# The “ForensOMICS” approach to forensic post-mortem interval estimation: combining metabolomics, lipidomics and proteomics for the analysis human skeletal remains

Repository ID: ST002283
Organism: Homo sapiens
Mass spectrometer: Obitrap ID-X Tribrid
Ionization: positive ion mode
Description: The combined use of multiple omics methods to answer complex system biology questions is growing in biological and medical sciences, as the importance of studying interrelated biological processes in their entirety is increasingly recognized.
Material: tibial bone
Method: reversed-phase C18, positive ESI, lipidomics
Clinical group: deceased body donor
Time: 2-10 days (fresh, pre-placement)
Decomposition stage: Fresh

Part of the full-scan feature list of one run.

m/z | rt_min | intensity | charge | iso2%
563.0681 | 3.50 | 4.1e5 | - | -
909.6481 | 3.50 | 2.5e5 | 1 | -
730.2440 | 3.51 | 8.4e5 | 1 | 51
878.6396 | 3.51 | 4.2e5 | - | -
592.7533 | 3.51 | 3.9e5 | - | -
519.3765 | 3.51 | 3.1e5 | - | -
409.3785 | 3.51 | 2.7e5 | - | -
461.3636 | 3.53 | 7.8e5 | 1 | -
577.7434 | 3.53 | 4.3e5 | - | -
445.1201 | 3.53 | 3.6e5 | 1 | -
524.7083 | 3.53 | 3.3e5 | - | -
470.3504 | 3.57 | 2.5e5 | - | -
578.0779 | 3.58 | 4.8e5 | - | -
533.7175 | 3.58 | 3.9e5 | - | -
592.4190 | 3.58 | 3.7e5 | - | -
513.8885 | 3.58 | 3.5e5 | - | -
607.0944 | 3.58 | 3.5e5 | - | -
583.4095 | 3.58 | 3.2e5 | 3 | -
636.4452 | 3.58 | 2.6e5 | - | -
549.0618 | 3.58 | 2.5e5 | - | -
865.6251 | 3.58 | 2.4e5 | - | -
548.3931 | 3.59 | 4.3e5 | - | -
568.4002 | 3.63 | 3.1e5 | - | -
420.4051 | 3.70 | 1.0e6 | 1 | -
422.3844 | 3.70 | 6.5e5 | 1 | -
510.4362 | 3.70 | 6.2e5 | 1 | -
466.4102 | 3.70 | 5.9e5 | - | -
378.3582 | 3.70 | 5.8e5 | 1 | -
513.3867 | 3.70 | 4.9e5 | 1 | -
436.3996 | 3.70 | 4.7e5 | 1 | -
563.4026 | 3.70 | 4.7e5 | - | -
364.3422 | 3.70 | 3.6e5 | 1 | -
392.3740 | 3.70 | 3.5e5 | 1 | -
494.4415 | 3.70 | 3.5e5 | 1 | -
422.3482 | 3.70 | 3.4e5 | - | -
602.4424 | 3.70 | 3.3e5 | - | -
554.4622 | 3.70 | 2.8e5 | 1 | -
464.4308 | 3.70 | 2.7e5 | - | -
771.0505 | 3.70 | 2.6e5 | - | -
580.4288 | 3.70 | 2.5e5 | - | -
